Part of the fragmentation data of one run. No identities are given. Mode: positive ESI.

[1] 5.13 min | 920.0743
89.0548 / 17, 133.0830 / 27, 166.0885 / 7, 177.1100 / 26, 221.1389 / 12, 265.1640 / 6, 311.2938 / 100, 312.2973 / 26, 918.3068 / 8, 918.5573 / 17

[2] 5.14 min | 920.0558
89.0547 / 7, 133.0828 / 12, 146.0914 / 4, 166.0868 / 5, 177.1103 / 11, 221.1375 / 6, 311.2959 / 53, 312.2980 / 10, 918.3038 / 8, 920.0521 / 100

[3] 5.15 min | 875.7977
89.0547 / 19, 133.0825 / 39, 177.1104 / 28, 199.1230 / 7, 221.1368 / 14, 243.1510 / 7, 265.1632 / 8, 311.2943 / 100, 312.2982 / 26, 874.2846 / 8

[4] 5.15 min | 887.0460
89.0542 / 14, 133.0832 / 22, 146.0916 / 6, 177.1097 / 21, 199.1244 / 7, 221.1366 / 10, 311.2944 / 100, 312.2982 / 20, 885.2870 / 9, 885.5406 / 18

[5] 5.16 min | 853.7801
89.0549 / 17, 117.0873 / 7, 124.0773 / 10, 133.0830 / 27, 177.1100 / 22, 199.1249 / 6, 221.1373 / 9, 311.2949 / 100, 312.2980 / 19, 852.2678 / 9

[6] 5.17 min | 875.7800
89.0549 / 15, 124.0780 / 5, 133.0820 / 19, 166.0893 / 5, 177.1108 / 12, 188.1021 / 5, 221.1368 / 5, 311.2952 / 55, 312.2971 / 15, 875.7737 / 100

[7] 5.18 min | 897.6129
89.0548 / 1, 133.0836 / 1, 311.2947 / 2, 312.3023 / 1, 893.6599 / 1, 895.2999 / 1, 897.6115 / 100

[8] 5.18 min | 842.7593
89.0546 / 8, 117.0867 / 4, 133.0825 / 13, 144.0738 / 5, 166.0887 / 5, 177.1087 / 10, 188.1024 / 6, 311.2950 / 58, 312.2976 / 12, 842.7540 / 100

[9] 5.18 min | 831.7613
89.0549 / 12, 133.0829 / 27, 144.0744 / 7, 146.0910 / 6, 166.0878 / 8, 177.1104 / 20, 221.1369 / 11, 265.1624 / 6, 311.2950 / 100, 312.2985 / 22

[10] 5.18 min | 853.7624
89.0548 / 12, 124.0783 / 5, 133.0826 / 16, 177.1112 / 15, 210.1147 / 4, 221.1356 / 6, 265.1621 / 5, 311.2941 / 64, 312.2992 / 12, 853.7599 / 100

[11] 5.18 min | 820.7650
89.0547 / 15, 124.0771 / 6, 133.0825 / 30, 166.0875 / 8, 177.1107 / 22, 210.1172 / 5, 221.1362 / 10, 311.2944 / 100, 312.2992 / 24, 819.2493 / 11

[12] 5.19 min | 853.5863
89.0549 / 1, 133.0833 / 1, 177.1104 / 1, 311.2942 / 4, 312.2966 / 1, 849.6330 / 1, 850.6349 / 1, 853.5862 / 100

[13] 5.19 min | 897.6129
133.0838 / 1, 893.2769 / 1, 893.6650 / 1, 894.6615 / 1, 897.6113 / 100

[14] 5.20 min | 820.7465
89.0553 / 7, 133.0822 / 13, 144.0743 / 4, 177.1095 / 11, 188.1013 / 4, 221.1363 / 4, 311.2948 / 58, 312.2982 / 10, 818.5139 / 3, 820.7409 / 100

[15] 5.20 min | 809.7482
89.0545 / 16, 133.0834 / 30, 144.0727 / 6, 146.0917 / 7, 177.1094 / 24, 188.1014 / 9, 221.1393 / 8, 311.2950 / 100, 312.2992 / 23, 808.2471 / 20

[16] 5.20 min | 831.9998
89.0553 / 11, 133.0830 / 29, 177.1103 / 15, 188.1022 / 7, 221.1401 / 10, 285.2782 / 9, 311.2953 / 62, 312.2972 / 12, 830.2614 / 11, 831.9977 / 100

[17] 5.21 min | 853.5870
133.0834 / 2, 177.1091 / 1, 221.1381 / 1, 311.2961 / 3, 312.2976 / 1, 395.3701 / 1, 495.3463 / 4, 496.3485 / 1, 849.6296 / 1, 853.5856 / 100

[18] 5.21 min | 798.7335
89.0544 / 4, 133.0819 / 9, 166.0884 / 4, 177.1108 / 5, 188.1025 / 3, 210.1152 / 3, 254.1436 / 3, 311.2945 / 41, 312.2984 / 9, 798.7285 / 100

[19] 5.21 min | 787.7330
89.0551 / 8, 133.0823 / 15, 166.0885 / 4, 177.1101 / 9, 210.1154 / 4, 221.1369 / 3, 311.2948 / 31, 312.2978 / 5, 786.2285 / 6, 787.7216 / 100

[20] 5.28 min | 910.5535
177.1098 / 4, 199.0905 / 3, 311.2912 / 14, 601.3118 / 40, 602.3217 / 4, 907.0634 / 4, 907.2358 / 4, 908.5579 / 9, 908.8925 / 11, 910.5516 / 100

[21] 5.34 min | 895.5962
369.3026 / 1, 778.8091 / 1, 891.5141 / 1, 891.6250 / 2, 892.5568 / 1, 892.6550 / 1, 893.0257 / 1, 893.5972 / 1, 893.7879 / 1, 895.5956 / 100

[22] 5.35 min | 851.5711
283.2668 / 1, 793.1414 / 1, 847.5609 / 1, 847.6134 / 1, 848.5383 / 2, 848.6208 / 1, 849.0342 / 1, 849.5358 / 2, 849.6021 / 1, 851.5693 / 100

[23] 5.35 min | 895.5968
283.2608 / 3, 891.6172 / 2, 892.5112 / 1, 892.5438 / 1, 892.6161 / 1, 892.7997 / 2, 893.0206 / 2, 893.5991 / 2, 894.0389 / 2, 895.5952 / 100

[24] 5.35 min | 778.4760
311.2931 / 14, 312.2990 / 4, 763.8165 / 3, 774.4832 / 4, 774.9885 / 3, 775.4664 / 3, 775.5171 / 3, 776.4888 / 13, 776.8235 / 12, 778.4766 / 100

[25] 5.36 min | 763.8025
89.0542 / 2, 133.0817 / 3, 166.0893 / 2, 188.1034 / 2, 311.2943 / 17, 760.5433 / 2, 761.4945 / 3, 761.8138 / 8, 762.1451 / 12, 763.7994 / 100

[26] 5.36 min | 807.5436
284.2644 / 1, 311.2974 / 1, 749.1207 / 1, 803.5435 / 1, 803.5952 / 1, 804.5168 / 2, 805.0079 / 2, 805.5010 / 1, 805.5598 / 2, 807.5435 / 100

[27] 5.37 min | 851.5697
283.2611 / 2, 847.5693 / 1, 847.6107 / 2, 848.0233 / 2, 848.5253 / 1, 849.2717 / 2, 849.5208 / 2, 849.5892 / 3, 850.0186 / 2, 851.5700 / 100

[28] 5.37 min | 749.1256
133.0817 / 4, 177.1095 / 3, 311.2922 / 14, 312.2987 / 3, 745.5124 / 3, 746.4647 / 3, 747.1356 / 8, 747.4711 / 11, 747.5497 / 2, 749.1245 / 100

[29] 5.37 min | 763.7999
166.0876 / 3, 188.1008 / 4, 311.2940 / 17, 312.2995 / 5, 760.4835 / 10, 760.9874 / 8, 761.4913 / 6, 761.8079 / 6, 762.1432 / 14, 763.7976 / 100

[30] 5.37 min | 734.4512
133.0831 / 4, 311.2950 / 15, 312.2975 / 5, 556.4545 / 4, 730.9512 / 4, 731.4655 / 4, 731.9505 / 3, 732.4607 / 12, 732.7950 / 7, 734.4498 / 100

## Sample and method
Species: Homo sapiens
Instrument: maXis
Clinical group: healthy
Material: skin
Dataset: DrugMetabolism
